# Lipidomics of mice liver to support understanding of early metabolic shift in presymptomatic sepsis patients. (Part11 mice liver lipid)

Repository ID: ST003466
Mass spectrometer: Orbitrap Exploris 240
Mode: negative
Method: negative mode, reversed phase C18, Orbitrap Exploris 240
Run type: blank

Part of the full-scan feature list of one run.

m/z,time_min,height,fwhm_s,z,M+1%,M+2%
219.845,0.54,4.8e5,5,-,-,-
231.932,0.54,1.0e5,6,-,-,-
214.849,0.55,3.8e5,4,-,-,-
269.932,0.55,1.7e5,2,-,-,-
242.852,0.55,1.7e5,2,-,-,-
219.950,0.55,1.0e5,2,-,-,-
362.874,0.55,9.7e4,9,-,-,-
390.871,0.55,7.8e4,4,-,-,-
222.856,0.56,7.0e4,3,-,-,-
298.943,0.57,9.6e5,3,1,5,-
452.923,0.57,6.3e5,3,-,-,-
588.897,0.57,4.7e5,3,-,-,-
656.885,0.57,3.1e5,2,-,-,-
306.919,0.57,1.9e5,4,-,-,-
724.872,0.57,1.6e5,2,-,-,-
238.932,0.57,1.5e5,4,-,-,-
510.881,0.57,1.3e5,3,-,-,-
374.906,0.57,1.3e5,2,-,-,-
646.855,0.57,1.1e5,3,-,-,-
442.894,0.57,9.8e4,3,-,-,-
640.838,0.57,9.4e4,5,-,-,-
201.071,0.57,8.3e4,8,-,-,-
333.938,0.57,6.5e4,3,-,-,-
838.785,0.57,6.3e4,3,-,-,-
634.823,0.57,5.7e4,7,-,-,-
248.960,0.58,1.0e6,3,1,5,-
316.948,0.58,9.1e5,3,-,-,-
378.918,0.58,7.9e5,5,1,7,-
582.881,0.58,6.2e5,3,1,5,-
514.893,0.58,6.1e5,3,1,8,-
446.906,0.58,5.2e5,4,-,-,-
310.931,0.58,5.0e5,5,1,6,-
384.935,0.58,4.8e5,3,-,-,-
520.910,0.58,4.6e5,3,-,-,-
650.868,0.58,4.2e5,3,1,15,-
718.855,0.58,3.2e5,3,-,-,-
576.864,0.58,2.8e5,5,1,12,54
712.838,0.58,2.1e5,3,-,-,-
780.826,0.58,1.6e5,3,-,-,-
786.842,0.58,1.5e5,3,-,-,-
362.941,0.58,1.3e5,3,1,26,-
294.954,0.58,1.2e5,5,-,-,-
854.830,0.58,1.2e5,3,-,-,-
708.826,0.58,1.1e5,3,-,-,-
572.852,0.58,1.1e5,3,-,-,-
254.917,0.58,9.8e4,4,-,-,-
284.968,0.58,9.7e4,3,-,-,-
848.813,0.58,9.2e4,3,-,-,-
792.797,0.58,9.1e4,3,-,-,-
402.885,0.58,8.1e4,3,-,-,-
520.851,0.58,8.0e4,3,-,-,-
588.838,0.58,7.7e4,3,-,-,-
666.842,0.58,7.4e4,3,-,-,-
396.891,0.58,7.3e4,3,-,-,-
770.798,0.58,7.2e4,3,-,-,-
598.854,0.58,6.9e4,3,-,-,-
367.907,0.58,6.9e4,5,-,-,-
560.886,0.58,6.8e4,4,-,-,-
724.809,0.58,6.8e4,3,-,-,-
530.867,0.58,6.7e4,4,-,-,-
322.904,0.58,6.4e4,3,-,-,-
802.816,0.58,6.1e4,3,-,-,-
660.825,0.58,6.1e4,5,-,-,-
656.825,0.58,6.0e4,3,-,-,-
394.891,0.58,5.7e4,6,-,-,-
242.943,0.59,6.5e5,9,1,5,-
644.851,0.59,2.6e5,5,-,-,-
226.966,0.59,1.3e5,7,1,18,-
368.889,0.59,1.2e5,5,-,-,-
842.795,0.59,6.6e4,4,-,-,-
436.877,0.59,6.5e4,5,-,-,-
492.899,0.59,6.0e4,5,-,-,-
508.876,0.60,3.2e5,7,1,10,-
282.989,0.60,1.4e5,3,-,-,-
566.835,0.60,8.0e4,7,-,-,-
774.809,0.60,7.7e4,5,-,-,-
424.911,0.60,7.3e4,7,-,-,-
728.811,0.60,7.1e4,4,-,-,-
452.863,0.60,6.8e4,5,-,-,-
702.810,0.60,6.0e4,5,-,-,-
706.821,0.61,1.2e5,7,-,-,-
384.875,0.61,6.7e4,7,-,-,-
300.902,0.61,6.4e4,11,-,-,-
582.820,0.62,6.2e4,6,-,-,-
358.987,0.62,5.7e4,3,-,-,-
311.003,0.63,1.1e5,3,-,-,-
281.010,0.66,2.9e5,3,-,-,-
357.008,0.66,2.3e5,3,-,-,-
576.803,0.66,8.2e4,65,-,-,-
204.974,0.67,1.9e5,330,-,-,-
570.846,0.69,2.1e5,182,-,-,-
385.021,0.71,1.9e5,4,1,22,-
431.026,0.71,7.8e4,3,-,-,-
297.047,0.71,7.5e4,3,-,-,-
355.028,0.74,1.7e6,3,1,20,8
232.764,0.74,1.6e5,16,-,-,-
234.761,0.74,1.2e5,20,-,-,-
486.882,0.74,7.5e4,134,1,31,-
363.924,0.74,6.9e4,3,-,-,-
255.770,0.74,6.6e4,13,-,-,-
373.953,0.76,2.1e5,3,1,28,59
383.982,0.76,9.6e4,3,-,-,-
230.766,0.76,8.7e4,18,-,-,-
236.759,0.77,5.8e4,14,-,-,-
265.148,0.78,9.2e4,3,-,-,-
293.176,0.79,1.5e6,3,1,19,-
236.105,0.79,3.5e5,3,-,-,-
409.145,0.79,2.1e5,3,-,-,-
221.155,0.79,2.1e5,3,-,-,-
361.163,0.79,9.0e4,3,-,-,-
423.134,0.79,9.0e4,3,-,-,-
310.870,0.81,1.1e5,91,-,-,-
459.040,0.82,1.4e5,5,1,39,-
401.034,0.82,1.0e5,3,-,-,-
429.047,0.88,1.3e6,3,1,27,12
447.972,0.88,1.6e5,3,1,32,47
321.904,0.88,1.3e5,760,-,-,-
418.894,0.88,9.3e4,149,-,-,-
437.944,0.88,8.2e4,3,-,-,-
271.007,0.90,9.2e4,218,-,-,-
502.859,0.91,2.6e5,152,-,-,-
533.059,0.93,7.7e4,7,1,40,26
304.914,0.97,1.2e6,756,-,-,-
228.960,0.97,1.8e5,166,-,-,-
233.155,0.99,9.4e4,4,-,-,-
294.885,1.00,1.8e5,760,-,-,-
508.816,1.00,7.2e4,47,-,-,-
429.047,1.01,2.4e5,3,1,21,-
700.804,1.01,9.4e4,117,-,-,-
564.830,1.02,9.6e4,48,-,-,-
460.875,1.05,6.5e4,148,-,-,-
503.066,1.07,1.2e6,3,1,33,23
521.991,1.07,1.5e5,4,1,47,82
532.019,1.07,6.7e4,3,-,-,-
288.936,1.08,3.0e5,769,-,-,-
632.817,1.08,1.3e5,89,-,-,-
511.962,1.08,1.1e5,3,1,38,102
378.858,1.18,8.5e4,135,-,-,-
305.917,1.19,8.1e4,93,-,-,-
586.820,1.19,6.9e4,102,-,-,-
212.911,1.20,7.6e4,31,-,-,-
434.872,1.21,3.0e5,146,-,-,-
768.791,1.23,6.6e4,79,-,-,-
574.394,1.31,6.1e4,3,-,-,-
410.899,1.32,7.8e4,46,-,-,-
256.955,1.39,9.7e5,425,-,-,-
563.033,1.39,6.2e4,5,-,-,-
308.907,1.40,9.5e4,102,-,-,-
572.384,1.40,6.6e4,4,-,-,-
577.085,1.41,1.2e6,3,1,43,28
210.950,1.41,1.1e6,272,-,-,-
573.390,1.41,9.1e5,4,1,31,5
596.010,1.41,1.5e5,3,1,39,50
585.981,1.41,1.4e5,3,1,34,91
207.976,1.41,1.3e5,191,-,-,-
641.377,1.41,9.3e4,4,1,25,-
703.348,1.41,8.1e4,4,-,-,-
589.976,1.41,6.3e4,3,-,-,-
254.957,1.42,1.3e5,192,-,-,-
520.832,1.42,6.6e4,60,-,-,-
518.833,1.42,6.0e4,102,-,-,-
485.338,1.47,2.3e5,4,1,28,-
211.949,1.48,5.8e4,67,-,-,-
308.936,1.49,6.0e4,155,-,-,-
681.296,1.57,8.4e4,4,1,28,-
280.941,1.63,6.0e4,148,-,-,-
219.175,1.64,1.7e5,5,1,15,-
322.887,1.68,7.9e4,154,-,-,-
651.104,2.00,7.1e5,4,1,51,39
660.000,2.00,1.1e5,4,1,53,100
670.028,2.00,8.7e4,4,1,45,69
313.054,2.23,7.1e4,214,-,-,-
362.934,2.25,6.0e4,23,-,-,-
200.859,2.28,5.8e4,3,-,-,-
320.886,2.81,7.6e4,129,-,-,-
725.122,2.91,5.2e5,4,1,61,49
734.018,2.92,1.0e5,5,1,63,96
744.047,2.92,5.8e4,4,1,65,83
416.074,3.02,9.4e4,5,-,-,-
418.071,3.02,7.8e4,5,-,-,-
227.496,3.09,1.5e5,3,-,-,-
518.142,3.13,7.2e4,4,-,-,-
520.139,3.14,8.1e4,4,-,-,-
482.166,3.14,7.0e4,4,-,-,-
504.135,3.16,6.0e4,80,-,-,-
494.245,3.22,1.3e5,161,-,-,-
681.078,3.38,1.1e5,5,1,58,38
200.859,3.60,1.1e5,3,-,-,-
799.141,3.74,4.8e5,4,1,70,52
808.037,3.74,1.0e5,4,1,67,-
729.177,3.74,7.6e4,5,1,50,40
818.065,3.74,6.0e4,3,1,55,70
810.035,3.75,1.3e5,3,1,59,54
446.103,4.01,7.5e4,6,-,-,-
444.106,4.02,7.9e4,7,-,-,-
200.859,4.15,1.2e5,3,-,-,-
200.859,4.27,1.1e5,4,-,-,-
755.096,4.34,8.1e4,7,1,60,48
200.859,4.36,1.3e5,3,-,-,-
200.859,4.55,1.1e5,5,-,-,-
873.160,4.75,3.0e5,5,1,70,57
884.054,4.75,7.8e4,5,1,72,-
882.056,4.75,6.8e4,5,1,74,-
803.197,4.76,6.1e4,6,1,67,64
200.859,4.95,1.2e5,5,-,-,-
225.798,5.46,7.7e4,3,-,-,-
200.859,5.81,1.1e5,5,-,-,-
828.562,6.08,7.9e4,7,1,66,-
947.178,6.16,1.6e5,7,1,89,90
958.072,6.16,6.7e4,5,1,49,60
753.541,6.28,6.5e4,7,-,-,-
201.071,6.33,7.0e4,54,-,-,-
225.798,6.41,1.2e5,3,-,-,-
200.859,6.41,9.7e4,5,-,-,-
352.854,6.41,9.6e4,4,-,-,-
227.796,6.41,9.4e4,3,-,-,-
489.829,6.41,7.9e4,4,-,-,-
420.840,6.41,6.3e4,6,-,-,-
201.802,6.41,6.2e4,12,-,-,-
215.868,6.56,3.9e5,3,-,-,-
249.978,6.56,3.4e5,3,-,-,-
235.926,6.56,2.7e5,3,-,-,-
555.230,6.56,2.6e5,4,1,25,30
239.949,6.56,2.4e5,3,-,-,-
217.866,6.56,2.3e5,3,-,-,-
229.920,6.56,2.2e5,3,-,-,-
553.233,6.56,2.0e5,6,1,38,-
225.897,6.56,2.0e5,3,-,-,-
229.874,6.56,1.7e5,3,-,-,-
231.917,6.56,1.4e5,3,-,-,-
231.932,6.56,1.3e5,7,-,-,-
225.798,6.56,1.3e5,3,-,-,-
303.939,6.56,1.2e5,15,-,-,-
313.968,6.56,9.6e4,3,-,-,-
221.889,6.56,9.2e4,3,-,-,-
563.262,6.56,8.6e4,7,-,-,-
252.927,6.56,7.1e4,3,-,-,-
504.135,6.56,7.0e4,27,-,-,-
227.796,6.56,6.6e4,4,-,-,-
576.239,6.56,6.5e4,5,-,-,-
227.895,6.56,6.5e4,7,-,-,-
239.903,6.56,6.4e4,3,-,-,-
231.871,6.56,5.7e4,5,-,-,-
740.546,6.57,5.6e5,7,1,42,12
808.533,6.57,8.4e4,6,1,57,-
296.882,6.78,6.1e4,38,-,-,-
782.637,7.00,4.9e5,8,1,46,13
850.624,7.00,7.3e4,9,1,50,-
200.859,7.47,6.4e4,8,-,-,-
560.819,7.88,5.8e4,40,-,-,-
1021.197,8.05,9.0e4,8,1,101,80
201.071,8.08,8.1e4,16,-,-,-
220.814,8.13,1.1e5,10,-,-,-
218.817,8.13,9.7e4,11,-,-,-
225.798,8.13,8.6e4,3,-,-,-
212.911,8.13,7.9e4,12,-,-,-
200.859,8.13,7.3e4,5,-,-,-
221.889,8.13,6.8e4,16,-,-,-
995.548,8.14,1.0e5,9,1,58,-
796.597,8.15,1.3e5,10,-,-,-
927.562,8.15,1.2e5,11,1,60,-
342.051,8.15,6.4e4,33,-,-,-
797.604,8.16,1.7e6,10,1,41,14
865.591,8.16,2.2e5,10,1,44,19
787.575,8.16,8.3e4,9,1,42,-
607.328,8.18,1.1e5,47,-,-,-
933.578,8.18,7.5e4,10,1,62,-
223.840,8.23,6.1e4,18,-,-,-
456.862,8.31,7.5e4,197,-,-,-
228.846,8.72,9.4e4,15,-,-,-
709.551,8.76,1.1e5,8,1,42,-
289.938,9.09,5.9e4,17,-,-,-
290.934,9.12,6.1e4,13,-,-,-
219.845,9.13,4.9e5,741,-,-,-
215.868,9.13,2.8e5,5,-,-,-
249.978,9.13,2.3e5,6,-,-,-
217.866,9.13,2.3e5,5,-,-,-
229.920,9.13,2.1e5,9,-,-,-
239.949,9.13,1.9e5,3,-,-,-
231.932,9.13,1.5e5,7,-,-,-
225.897,9.13,1.5e5,5,-,-,-
209.834,9.13,1.4e5,21,-,-,-
231.917,9.13,1.2e5,5,-,-,-
297.153,9.13,1.1e5,20,-,-,-
607.328,9.13,1.1e5,19,-,-,-
221.889,9.13,9.8e4,6,-,-,-
504.135,9.13,9.1e4,10,-,-,-
361.889,9.13,9.1e4,5,-,-,-
225.798,9.13,9.1e4,9,-,-,-
219.892,9.13,9.1e4,11,-,-,-
367.907,9.13,7.3e4,5,-,-,-
227.894,9.13,6.9e4,8,-,-,-
421.226,9.15,8.7e4,11,-,-,-
489.828,9.15,7.0e4,9,-,-,-
255.822,9.16,1.5e5,687,-,-,-
221.842,9.17,3.0e5,745,-,-,-
257.819,9.17,1.6e5,309,-,-,-
628.806,9.17,6.1e4,36,-,-,-
514.832,9.25,6.1e4,9,-,-,-
248.900,9.28,1.6e5,756,-,-,-
356.923,9.74,8.2e4,588,-,-,-
239.949,9.99,1.2e5,3,-,-,-
225.897,9.99,1.1e5,3,-,-,-
352.854,9.99,8.8e4,4,-,-,-
230.843,9.99,8.4e4,5,-,-,-
225.798,9.99,8.1e4,5,-,-,-
367.906,9.99,6.6e4,3,-,-,-
361.889,9.99,6.4e4,3,-,-,-
424.911,10.17,9.0e4,394,-,-,-
592.837,10.31,6.9e4,14,-,-,-
1095.217,10.52,6.6e4,7,1,72,-
200.859,10.64,7.9e4,5,-,-,-
235.926,10.67,2.6e5,3,-,-,-
249.978,10.67,2.4e5,3,-,-,-
239.949,10.67,1.5e5,5,-,-,-
225.897,10.67,1.4e5,3,-,-,-
352.854,10.67,1.1e5,5,-,-,-
313.968,10.67,7.4e4,3,-,-,-
361.889,10.67,6.1e4,5,-,-,-
278.908,10.72,6.9e4,402,-,-,-
200.859,10.81,9.5e4,3,-,-,-
225.798,10.81,9.2e4,3,-,-,-
352.854,10.81,5.8e4,5,-,-,-
632.817,10.84,7.0e4,13,-,-,-
352.854,11.13,7.3e4,5,-,-,-
361.889,11.13,6.9e4,5,-,-,-
249.978,11.50,5.0e5,3,1,10,-
207.837,11.50,4.7e5,6,-,-,-
235.926,11.50,4.7e5,3,-,-,-
205.840,11.50,4.6e5,9,-,-,-
215.868,11.50,4.4e5,3,-,-,-
225.897,11.50,3.8e5,3,-,-,-
239.949,11.50,3.6e5,3,-,-,-
217.866,11.50,2.8e5,3,-,-,-
229.920,11.50,2.3e5,3,-,-,-
231.932,11.50,1.8e5,3,-,-,-
231.917,11.50,1.7e5,3,-,-,-
241.946,11.50,1.4e5,5,-,-,-
352.853,11.50,1.4e5,3,-,-,-
229.874,11.50,1.3e5,3,-,-,-
303.939,11.50,1.2e5,17,-,-,-
227.894,11.50,9.9e4,5,-,-,-
205.988,11.50,8.8e4,3,-,-,-
365.884,11.50,8.4e4,6,-,-,-
219.892,11.50,7.3e4,9,-,-,-
239.903,11.50,7.3e4,3,-,-,-
361.889,11.50,7.2e4,4,-,-,-
252.927,11.50,6.0e4,3,-,-,-
349.944,11.50,6.0e4,5,-,-,-
221.889,11.70,6.8e4,5,-,-,-
235.926,11.86,3.0e5,3,-,-,-
249.978,11.86,2.6e5,3,-,-,-
352.853,11.86,2.1e5,5,-,-,-
217.866,11.86,2.0e5,3,-,-,-
239.949,11.86,1.9e5,3,-,-,-
225.897,11.86,1.6e5,3,-,-,-
225.798,11.86,1.6e5,4,-,-,-
212.911,11.86,1.3e5,3,-,-,-
303.939,11.86,1.2e5,36,-,-,-
227.796,11.86,1.1e5,4,-,-,-
361.889,11.86,8.5e4,3,-,-,-
200.859,11.86,7.7e4,5,-,-,-
313.968,11.86,7.1e4,4,-,-,-
618.788,11.86,6.7e4,3,-,-,-
550.798,11.86,6.3e4,4,-,-,-
316.887,12.06,8.0e4,305,-,-,-
352.854,12.11,1.0e5,5,-,-,-
227.795,12.21,6.5e4,5,-,-,-
239.949,12.31,8.5e4,6,-,-,-
200.859,12.32,7.6e4,5,-,-,-
384.875,12.49,6.0e4,67,-,-,-
200.859,12.64,1.1e5,3,-,-,-
225.798,12.90,7.2e4,4,-,-,-
244.895,12.90,6.1e4,79,-,-,-
225.897,12.91,9.0e4,5,-,-,-
239.949,12.91,8.3e4,5,-,-,-
200.859,12.91,6.6e4,3,-,-,-
352.854,12.91,6.1e4,7,-,-,-
291.200,13.09,5.8e4,24,-,-,-
299.002,13.18,3.7e5,244,-,-,-
1169.236,13.18,1.7e5,5,1,93,107
252.997,13.20,1.4e5,72,-,-,-
1099.270,13.20,9.1e4,4,1,91,97
494.106,13.21,1.2e5,23,1,49,58
229.874,13.21,8.6e4,3,-,-,-
299.866,13.21,8.1e4,8,-,-,-
418.072,13.21,8.0e4,3,-,-,-
1180.129,13.21,7.0e4,4,-,-,-
249.978,13.22,1.0e6,2,-,-,-
221.025,13.22,6.9e5,72,1,8,-
239.949,13.22,6.1e5,2,-,-,-
207.837,13.22,4.6e5,3,-,-,-
205.840,13.22,4.6e5,3,-,-,-
235.926,13.22,4.3e5,3,-,-,-
341.049,13.22,4.2e5,823,-,-,-
229.920,13.22,4.1e5,3,-,-,-
215.868,13.22,3.9e5,2,-,-,-
231.932,13.22,3.4e5,3,-,-,-
502.137,13.22,2.8e5,10,1,28,51
225.897,13.22,2.7e5,2,-,-,-
